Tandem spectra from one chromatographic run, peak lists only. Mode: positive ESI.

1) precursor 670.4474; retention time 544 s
(670.4427, 100), (309.2792, 33), (283.2625, 21), (667.5376, 18), (667.4913, 18), (668.6812, 16), (667.6588, 16), (667.9775, 14), (307.2646, 14), (265.2518, 13), (668.5120, 13), (209.1198, 13), (325.2696, 13), (447.2952, 13), (115.0707, 12), (133.0991, 12), (199.1701, 11), (667.0032, 11)

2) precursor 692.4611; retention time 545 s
(692.4587, 100), (309.2785, 16), (690.4819, 8), (689.5699, 7), (493.6682, 7), (689.4794, 7), (293.2057, 6), (311.3036, 6), (690.4557, 6), (399.2558, 6), (652.4410, 5), (690.5294, 5), (557.3912, 5), (101.0745, 4), (305.1648, 4), (485.2496, 4), (631.2980, 4), (221.2196, 4)

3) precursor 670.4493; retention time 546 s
(670.4501, 100), (309.2784, 59), (666.9449, 19), (667.4951, 18), (667.4319, 18), (175.1418, 16), (668.5015, 15), (283.2656, 15), (413.2663, 15), (385.2379, 12), (105.0760, 12), (668.0889, 12), (667.5560, 12), (262.1165, 11), (411.3587, 11), (177.1027, 11), (383.8847, 11), (459.7948, 11)

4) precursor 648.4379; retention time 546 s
(648.4300, 100), (645.4894, 40), (645.4319, 38), (646.4446, 28), (646.5031, 21), (217.1046, 18), (283.2565, 15), (335.1853, 15), (309.2899, 15), (436.2712, 14), (329.3147, 12), (221.1273, 12), (631.2960, 12), (632.7385, 12), (328.0982, 12), (646.6614, 12), (293.2033, 11), (109.1002, 11)

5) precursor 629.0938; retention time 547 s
(629.0974, 100), (627.4243, 37), (244.1652, 21), (626.9070, 17), (319.1877, 15), (211.1450, 13), (194.1054, 12), (185.1131, 11), (595.3441, 11), (626.4320, 11), (578.3788, 10), (627.3364, 10), (280.2432, 9), (283.2673, 9), (119.0827, 9), (204.1540, 9), (524.3517, 9), (626.1785, 9)

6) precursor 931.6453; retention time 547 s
(931.6370, 100), (928.6381, 18), (929.6695, 18), (309.2810, 15), (927.6152, 14), (929.6069, 14), (850.5532, 8), (929.1303, 8), (928.0671, 7), (311.2950, 7), (694.9889, 6), (259.1461, 6), (407.3508, 6), (883.5690, 6), (928.1044, 6), (928.5822, 6), (87.0446, 6), (834.0525, 6)

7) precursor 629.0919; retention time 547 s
(629.0926, 100), (627.4280, 30), (626.9182, 17), (626.3962, 15), (117.0919, 8), (319.1809, 8), (627.4869, 8), (233.1721, 7), (626.4774, 7), (626.3161, 7), (166.1220, 7), (271.2083, 7), (626.2477, 7), (626.4434, 7), (283.2686, 7), (232.1049, 6), (524.3521, 6), (107.0696, 6)

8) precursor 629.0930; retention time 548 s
(629.0955, 100), (627.4200, 32), (626.4183, 18), (319.2001, 15), (626.9244, 11), (627.5052, 10), (137.1069, 9), (284.2754, 7), (175.1320, 7), (623.8472, 7), (625.4012, 7), (626.5215, 7), (323.2574, 6), (577.0880, 6), (273.1910, 6), (309.2772, 6), (627.3098, 6), (186.1260, 6)

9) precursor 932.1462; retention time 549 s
(932.1454, 100), (930.6299, 21), (929.6680, 14), (929.1768, 6), (930.2625, 6), (311.2919, 5), (847.5475, 5), (930.1753, 5), (929.2520, 5), (849.0743, 4), (930.1179, 4), (928.6160, 4), (848.5599, 3), (927.7051, 3), (929.5887, 3), (765.1531, 3), (277.2157, 3), (930.5564, 3)

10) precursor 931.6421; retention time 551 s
(931.6443, 100), (929.6649, 11), (847.5530, 7), (929.1790, 7), (848.0632, 6), (927.6260, 6), (929.1167, 6), (928.0977, 5), (309.2755, 5), (928.5933, 4), (311.2981, 4), (849.5941, 4), (848.5538, 4), (928.6632, 4), (867.8029, 3), (929.3862, 3), (325.2703, 3), (844.0424, 3)

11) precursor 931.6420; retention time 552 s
(931.6435, 100), (928.6115, 7), (929.6780, 6), (847.5608, 6), (848.5591, 5), (133.0804, 5), (929.1248, 5), (928.6639, 5), (928.0891, 5), (927.6719, 4), (844.5461, 4), (311.2915, 4), (309.2744, 4), (848.0698, 4), (927.6061, 4), (928.5664, 4), (377.2920, 4), (445.2797, 4)

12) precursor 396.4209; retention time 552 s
(396.4183, 100), (145.0975, 7), (173.1386, 6), (307.2422, 6), (170.8276, 6), (359.2822, 6), (168.0226, 5), (203.1781, 5), (107.0850, 5), (299.2709, 5), (340.1864, 5), (193.0866, 4), (96.0877, 4), (159.1171, 4), (163.1136, 4), (105.0782, 4), (132.0699, 4), (137.0974, 4)

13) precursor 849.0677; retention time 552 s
(847.5502, 100), (849.0665, 65), (847.0398, 23), (307.2675, 23), (846.5861, 21), (845.5966, 20), (768.5088, 17), (845.5555, 17), (846.0778, 13), (774.4689, 12), (833.2225, 12), (847.0925, 12), (846.5477, 12), (582.8776, 11), (311.2935, 11), (847.3194, 10), (239.1540, 9), (581.3274, 9)

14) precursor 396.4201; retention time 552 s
(396.4197, 100), (394.1883, 7), (200.2002, 6), (130.1008, 5), (316.3095, 5), (139.1470, 5), (159.1207, 4), (192.1742, 4), (89.0570, 4), (205.1624, 4), (251.1029, 4), (377.3176, 4), (133.0858, 4), (365.2001, 4), (155.0061, 3), (160.9762, 3), (209.1174, 3), (81.0736, 3)

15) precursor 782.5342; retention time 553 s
(779.0139, 100), (779.5643, 84), (780.5065, 80), (778.5165, 79), (781.0103, 58), (779.6123, 55), (309.2809, 54), (325.2712, 44), (780.5760, 44), (780.0117, 39), (283.2667, 36), (778.5781, 36), (311.2877, 34), (501.2816, 28), (109.0625, 24), (767.9489, 23), (245.2308, 23), (351.1872, 23)

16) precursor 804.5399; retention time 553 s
(804.5435, 100), (801.5535, 50), (803.0225, 48), (309.2788, 45), (802.5358, 33), (800.5173, 27), (801.0268, 18), (802.5922, 16), (802.0056, 15), (325.2852, 14), (277.2146, 14), (792.5107, 13), (802.8827, 13), (800.8336, 13), (802.9229, 12), (521.3202, 11), (522.0669, 11), (311.2885, 11)

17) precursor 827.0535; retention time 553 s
(825.5424, 100), (827.0588, 26), (824.0402, 19), (823.5628, 18), (822.5556, 12), (309.2747, 12), (824.5276, 11), (823.6336, 11), (824.6423, 9), (823.0653, 8), (89.0624, 8), (133.0885, 8), (227.1986, 7), (822.8362, 7), (824.1912, 7), (823.7054, 6), (281.2029, 6), (353.3082, 6)

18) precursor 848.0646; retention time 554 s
(848.0613, 100), (845.5366, 60), (845.6418, 41), (844.5513, 38), (846.0605, 36), (844.5995, 28), (845.0555, 28), (760.0081, 26), (845.1082, 25), (845.4514, 25), (215.1401, 23), (761.0182, 21), (309.2747, 21), (311.2930, 19), (843.5388, 17), (827.1757, 16), (649.4778, 16), (204.1716, 15)

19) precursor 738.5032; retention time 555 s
(738.4943, 100), (736.4801, 67), (736.9969, 45), (309.2769, 41), (735.4684, 35), (736.5955, 26), (734.9859, 25), (735.5240, 24), (735.9915, 20), (121.0992, 17), (419.1342, 15), (136.0512, 14), (554.3714, 13), (485.2781, 12), (311.2906, 12), (173.1523, 11), (736.1334, 11), (123.0405, 11)

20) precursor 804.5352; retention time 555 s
(804.5366, 100), (801.5342, 34), (802.5211, 26), (802.8891, 25), (801.0229, 23), (800.5286, 18), (801.5989, 17), (311.2950, 16), (802.0547, 13), (477.2939, 12), (802.5704, 11), (109.1015, 11), (309.2762, 11), (235.1375, 10), (716.9827, 10), (215.1600, 9), (95.0836, 8), (177.1232, 8)

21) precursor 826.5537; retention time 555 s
(826.5481, 100), (824.5334, 21), (823.5258, 21), (823.0726, 17), (825.0283, 17), (307.2657, 16), (309.2845, 15), (823.6380, 13), (823.5883, 12), (311.2878, 12), (824.0690, 12), (824.7980, 11), (157.1231, 8), (822.5464, 8), (824.5917, 8), (738.4926, 8), (523.3925, 8), (559.8340, 7)

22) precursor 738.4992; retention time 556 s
(738.4970, 100), (736.5012, 23), (735.9851, 22), (735.5004, 17), (311.2949, 12), (735.0090, 11), (307.2659, 9), (735.5612, 9), (217.1084, 9), (145.0874, 8), (175.1428, 8), (283.2732, 8), (80.9488, 8), (311.3200, 8), (133.0893, 7), (718.5017, 7), (734.4785, 6), (223.0960, 6)

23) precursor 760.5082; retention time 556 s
(760.5128, 100), (757.0307, 68), (757.5353, 35), (756.5252, 24), (758.4954, 24), (758.0245, 21), (307.2624, 18), (309.2823, 16), (333.1954, 13), (311.2978, 12), (759.0074, 10), (177.1159, 9), (209.1247, 9), (251.1841, 9), (756.8918, 9), (646.4099, 9), (310.2797, 8), (312.2977, 8)

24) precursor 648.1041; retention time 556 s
(648.1067, 100), (646.5062, 33), (311.3134, 31), (233.1457, 20), (279.0662, 20), (644.4456, 19), (389.2418, 19), (645.9686, 17), (137.1373, 17), (325.2263, 17), (245.2307, 16), (283.2704, 16), (310.2668, 16), (211.1401, 15), (215.1574, 15), (164.1471, 14), (626.4924, 14), (646.3198, 14)

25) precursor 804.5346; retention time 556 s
(804.5326, 100), (801.0151, 41), (801.5361, 38), (802.5213, 34), (802.8936, 33), (801.5798, 29), (802.0369, 24), (803.0278, 23), (802.5730, 19), (724.4823, 13), (297.7006, 13), (283.2646, 13), (308.2747, 11), (498.2379, 11), (788.5651, 11), (227.1929, 10), (307.7100, 10), (702.2706, 10)

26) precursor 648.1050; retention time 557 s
(648.1037, 100), (645.4705, 32), (186.1199, 22), (482.2491, 13), (321.2350, 13), (245.1357, 12), (646.4396, 12), (630.5792, 12), (637.0182, 12), (405.2599, 11), (389.2541, 11), (311.2130, 10), (113.0592, 10), (380.2475, 10), (169.1500, 9), (175.1353, 9), (362.2409, 9), (166.1246, 9)

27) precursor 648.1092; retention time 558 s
(648.1095, 100), (644.4489, 13), (644.4799, 11), (267.1810, 11), (645.4968, 11), (175.1313, 11), (645.4438, 10), (646.4455, 10), (645.9561, 10), (117.0892, 9), (283.2695, 9), (646.4783, 9), (645.3490, 8), (645.5431, 7), (166.1259, 7), (610.4583, 7), (338.1797, 7), (173.1345, 6)

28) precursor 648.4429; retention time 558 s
(648.4404, 100), (646.4559, 10), (645.4409, 8), (109.0999, 7), (646.9376, 6), (267.1761, 6), (645.4128, 6), (227.1981, 5), (313.2003, 5), (646.3786, 5), (645.5220, 5), (273.1915, 5), (645.4846, 5), (192.0767, 5), (310.2402, 4), (284.2675, 4), (137.1049, 4), (247.1589, 4)

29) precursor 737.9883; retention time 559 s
(737.9926, 100), (735.5845, 19), (735.0032, 15), (735.5234, 13), (735.4866, 12), (309.2792, 11), (307.2631, 9), (177.1198, 8), (735.9779, 8), (324.3326, 7), (300.1813, 6), (419.2757, 6), (712.4913, 6), (734.5576, 5), (311.2990, 5), (264.2699, 5), (634.3088, 5), (690.7842, 5)

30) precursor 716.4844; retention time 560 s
(716.4813, 100), (714.4711, 32), (309.2822, 23), (712.4750, 15), (311.2856, 14), (713.4675, 12), (312.2993, 12), (307.2603, 11), (310.2799, 11), (714.5275, 11), (713.5272, 10), (193.1561, 9), (583.2500, 9), (674.9514, 8), (714.3478, 8), (153.1379, 8), (95.0840, 7), (113.1296, 7)

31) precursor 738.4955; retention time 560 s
(738.5035, 100), (735.4988, 14), (736.4211, 8), (309.2793, 8), (325.2677, 7), (307.2615, 7), (736.5773, 6), (536.4604, 6), (351.9821, 6), (147.1153, 5), (174.1680, 5), (736.5037, 5), (693.4653, 5), (411.3731, 5), (173.0834, 5), (735.5644, 5), (733.6071, 5), (736.0037, 5)

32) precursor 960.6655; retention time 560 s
(960.6666, 100), (958.6522, 13), (958.1850, 11), (958.6096, 10), (957.6240, 8), (958.1116, 6), (958.4635, 6), (934.5820, 6), (956.6981, 6), (177.1162, 5), (185.1182, 5), (516.2722, 5), (872.5895, 5), (836.8626, 4), (878.1212, 4), (303.2214, 4), (325.2579, 4), (872.1049, 4)

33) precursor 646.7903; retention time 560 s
(644.4943, 100), (644.9564, 94), (307.2455, 92), (133.0854, 90), (644.4567, 84), (233.1784, 82), (345.2391, 80), (644.4131, 78), (643.4149, 73), (643.5453, 73), (221.1164, 69), (120.1012, 67), (325.2136, 67), (186.1303, 65), (375.2292, 65), (247.8247, 63), (281.1806, 63), (152.1320, 61)

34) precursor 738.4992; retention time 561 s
(738.4962, 100), (311.2933, 14), (736.5234, 13), (309.2779, 13), (736.0209, 13), (736.4622, 11), (735.5169, 8), (735.0124, 7), (307.2639, 7), (310.2848, 7), (734.4962, 7), (283.2652, 6), (711.0841, 6), (527.2969, 6), (83.0389, 6), (736.2320, 6), (736.9664, 6), (279.2401, 5)

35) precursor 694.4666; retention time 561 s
(694.4680, 100), (691.5010, 40), (307.2586, 34), (233.2380, 17), (365.1949, 17), (691.9559, 17), (175.1421, 16), (690.5323, 14), (691.9167, 14), (195.1519, 14), (479.2545, 13), (668.4979, 13), (108.0838, 12), (171.1332, 12), (614.3045, 12), (692.5116, 12), (221.1425, 12), (658.6456, 12)

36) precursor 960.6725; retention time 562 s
(960.6667, 100), (958.6794, 16), (958.1809, 12), (959.1381, 9), (957.7085, 7), (875.0938, 6), (707.4126, 6), (958.5098, 5), (956.7103, 5), (932.7794, 5), (749.4978, 5), (957.1424, 5), (957.6096, 4), (218.1098, 4), (952.2398, 4), (89.0585, 4), (163.0774, 4), (190.9973, 4)

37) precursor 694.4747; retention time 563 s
(694.4712, 100), (692.4684, 48), (692.1432, 35), (690.9893, 17), (311.2981, 17), (691.5312, 16), (692.9619, 13), (691.4780, 13), (690.9574, 12), (309.2836, 11), (691.9772, 10), (262.2530, 9), (678.6315, 9), (187.1463, 9), (691.8068, 8), (279.2328, 8), (677.5505, 8), (407.3872, 7)

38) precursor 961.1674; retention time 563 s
(961.1685, 100), (959.6604, 22), (958.6474, 13), (957.6229, 8), (958.1298, 7), (957.5914, 6), (957.7006, 6), (215.1457, 4), (311.2909, 4), (959.1920, 4), (309.2807, 4), (921.3071, 4), (369.2282, 4), (377.1133, 4), (880.5970, 4), (957.1243, 4), (958.5017, 4), (959.1434, 3)

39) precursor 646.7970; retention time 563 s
(186.1202, 100), (244.1637, 94), (505.3403, 74), (313.2034, 71), (115.1516, 64), (225.1442, 58), (326.2126, 58), (361.2320, 58), (331.2509, 56), (283.2646, 55), (305.8770, 53), (525.8541, 53), (604.3375, 53), (325.2800, 51), (532.6843, 51), (544.0422, 51), (546.2960, 51), (262.1818, 50)

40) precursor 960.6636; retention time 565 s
(960.6654, 100), (958.1738, 14), (958.1332, 8), (958.6767, 6), (879.0522, 6), (561.3544, 5), (957.1377, 5), (299.0843, 5), (788.1069, 5), (115.0706, 5), (959.1238, 4), (828.0324, 4), (310.2748, 4), (349.2440, 3), (360.2448, 3), (750.4822, 3), (890.5647, 3), (87.0460, 3)

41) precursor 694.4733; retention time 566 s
(694.4656, 100), (691.4700, 51), (691.7905, 34), (692.1279, 26), (691.5588, 24), (692.4636, 22), (191.1293, 19), (567.8135, 19), (690.4683, 18), (692.9635, 18), (117.0813, 17), (186.1236, 17), (355.1565, 17), (692.5000, 17), (261.1697, 16), (449.3029, 16), (101.1043, 15), (366.2580, 15)

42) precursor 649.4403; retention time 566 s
(649.4457, 100), (647.7671, 70), (647.4420, 40), (647.3591, 37), (233.1758, 30), (117.0914, 24), (647.6703, 24), (185.1144, 22), (646.4732, 20), (380.2440, 18), (87.0424, 17), (186.1293, 17), (646.6453, 16), (311.2960, 16), (338.9297, 15), (433.3428, 15), (287.1960, 14), (364.2407, 14)

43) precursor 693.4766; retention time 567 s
(691.7958, 100), (691.4839, 73), (691.4562, 72), (691.9554, 68), (690.9900, 64), (690.4760, 54), (109.0980, 46), (689.9796, 46), (691.3715, 44), (311.2931, 43), (690.6227, 43), (666.7805, 38), (690.9110, 37), (245.2230, 33), (409.0324, 33), (585.0705, 32), (689.5225, 32), (303.1960, 30)

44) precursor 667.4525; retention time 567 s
(667.4551, 100), (665.4684, 47), (665.5211, 37), (665.4157, 21), (385.2572, 17), (429.2786, 16), (608.3987, 15), (175.1307, 14), (212.1026, 12), (663.5240, 12), (275.1482, 11), (425.3244, 11), (526.8737, 11), (588.9358, 10), (93.0313, 9), (557.8370, 9), (663.8701, 9), (101.0682, 9)

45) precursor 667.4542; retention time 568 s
(667.4555, 100), (665.4645, 19), (117.0904, 16), (665.9453, 11), (375.1858, 11), (659.4626, 11), (664.5871, 10), (253.2993, 10), (507.2071, 8), (331.2275, 8), (429.2827, 8), (661.4785, 7), (309.1631, 7), (324.1304, 7), (643.9010, 7), (664.0828, 7), (286.8589, 7), (438.7921, 7)

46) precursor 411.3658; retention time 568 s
(411.3635, 100), (409.2120, 17), (175.1066, 15), (186.1854, 14), (179.0712, 12), (135.1174, 11), (409.3052, 10), (109.0651, 10), (214.2240, 10), (85.1012, 9), (95.0828, 9), (287.0618, 9), (124.0833, 9), (149.0968, 9), (356.3509, 9), (133.0972, 8), (207.0593, 8), (241.1613, 8)

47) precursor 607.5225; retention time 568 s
(607.5306, 100), (605.4223, 16), (505.5905, 10), (327.0988, 8), (605.2982, 8), (279.2353, 8), (89.0691, 8), (415.3803, 8), (605.3547, 8), (605.5153, 8), (324.2874, 7), (475.3419, 7), (307.2617, 7), (279.0711, 6), (369.3560, 6), (389.2248, 6), (293.2870, 6), (313.2415, 6)

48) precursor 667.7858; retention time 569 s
(667.7881, 100), (665.4441, 20), (665.4883, 17), (99.0826, 14), (85.1004, 13), (665.9448, 13), (81.0309, 12), (311.1893, 11), (380.7594, 10), (385.2282, 10), (195.1047, 10), (450.2289, 9), (97.1075, 9), (256.1910, 9), (665.7595, 9), (247.8231, 8), (301.2172, 8), (383.1458, 8)

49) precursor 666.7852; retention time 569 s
(666.7905, 100), (663.4796, 76), (664.4457, 64), (664.5106, 52), (663.4512, 42), (664.9606, 37), (223.1699, 32), (664.5991, 30), (439.2077, 29), (273.1954, 28), (385.2236, 27), (505.3365, 27), (665.1823, 27), (290.1645, 26), (305.2141, 26), (637.5250, 25), (119.1020, 24), (551.3173, 24)

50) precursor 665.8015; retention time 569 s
(663.6105, 100), (273.1841, 94), (663.4526, 70), (389.2306, 67), (331.2114, 64), (627.2845, 62), (663.8853, 59), (608.3914, 58), (663.5236, 58), (206.1378, 55), (590.8382, 54), (495.2750, 51), (662.4612, 51), (186.1170, 48), (309.7087, 48), (498.0966, 46), (553.3502, 46), (660.3454, 46)

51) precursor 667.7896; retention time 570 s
(667.7855, 100), (665.6001, 17), (665.4363, 13), (665.5349, 10), (665.9340, 8), (664.4395, 7), (664.5858, 7), (85.1013, 6), (666.1173, 6), (665.3631, 6), (421.2305, 6), (468.1449, 6), (665.3230, 6), (386.2446, 5), (87.0433, 5), (271.2123, 5), (496.2741, 5), (129.1219, 5)

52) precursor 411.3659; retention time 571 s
(411.3627, 100), (157.0938, 11), (409.2207, 8), (109.0690, 5), (349.1954, 5), (121.0639, 5), (223.1421, 5), (409.3715, 5), (245.9461, 5), (409.1845, 4), (123.1145, 4), (127.1491, 4), (131.0805, 4), (331.2200, 4), (185.1272, 4), (160.0904, 4), (287.1909, 4), (291.1260, 4)

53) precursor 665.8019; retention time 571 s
(439.1987, 100), (551.3459, 91), (582.3969, 70), (409.4106, 68), (621.4091, 68), (663.5701, 65), (663.5052, 62), (663.4642, 61), (650.4672, 59), (429.2790, 58), (663.3613, 56), (663.4026, 52), (663.8838, 52), (662.4652, 50), (247.8271, 48), (117.0926, 47), (123.0321, 47), (438.2865, 47)

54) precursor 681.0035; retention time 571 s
(679.4735, 100), (677.4835, 50), (678.6509, 43), (677.4446, 34), (95.0855, 33), (678.9718, 31), (282.2865, 30), (97.0659, 27), (678.2975, 27), (624.3375, 25), (678.5809, 25), (554.8488, 24), (643.6304, 24), (389.3297, 23), (483.3618, 23), (101.0747, 22), (137.1110, 22), (677.5580, 22)

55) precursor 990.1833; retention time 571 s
(990.1969, 100), (988.6452, 19), (987.7026, 13), (905.5903, 11), (906.1053, 11), (987.6110, 10), (987.8392, 10), (737.4902, 10), (986.6392, 9), (987.2074, 9), (986.1779, 9), (177.1480, 8), (865.6240, 8), (309.2841, 7), (844.5959, 7), (121.0991, 6), (528.3084, 6), (618.9171, 6)

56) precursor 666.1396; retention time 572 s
(233.1729, 100), (663.4667, 90), (664.4670, 76), (663.5844, 54), (175.1486, 49), (623.5464, 49), (305.8761, 48), (97.0998, 42), (186.1245, 40), (612.4094, 39), (647.0684, 39), (405.2144, 37), (100.1168, 36), (245.0633, 36), (313.1975, 36), (608.3854, 36), (663.9479, 35)

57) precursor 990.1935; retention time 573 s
(990.1902, 100), (988.6699, 42), (987.6746, 19), (988.6003, 17), (987.1840, 14), (987.6165, 14), (986.6076, 11), (731.4722, 9), (988.1144, 9), (333.2937, 8), (968.0411, 8), (143.1020, 8), (265.1677, 8), (953.6570, 8), (988.1735, 7), (876.1249, 7), (87.0574, 7), (441.3089, 7)

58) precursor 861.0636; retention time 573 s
(858.5754, 100), (857.6196, 98), (861.0620, 70), (858.6237, 56), (857.5622, 55), (859.5470, 51), (859.1028, 48), (292.8750, 46), (692.6138, 39), (119.0948, 38), (223.1653, 36), (807.7374, 36), (859.4492, 36), (858.0396, 35), (347.1514, 34), (177.1167, 33), (296.2587, 33), (506.3239, 33)

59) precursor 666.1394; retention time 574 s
(248.1667, 100), (664.4748, 98), (439.2094, 87), (648.6270, 82), (271.1570, 80), (115.0768, 71), (233.1691, 71), (309.2845, 71), (409.2398, 71), (662.5267, 69), (539.2665, 64), (607.3922, 62), (664.4219, 62), (385.2021, 59), (440.1972, 59), (663.5208, 59), (175.1310, 57), (251.1944, 57)

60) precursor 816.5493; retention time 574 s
(816.5414, 100), (813.5321, 56), (814.5482, 36), (117.0910, 22), (814.0198, 20), (247.8285, 18), (309.2764, 18), (813.0545, 17), (812.6158, 17), (175.1315, 16), (312.3134, 15), (812.5425, 15), (813.1714, 13), (311.2937, 12), (310.2795, 12), (814.4283, 12), (223.1304, 11), (294.2083, 11)
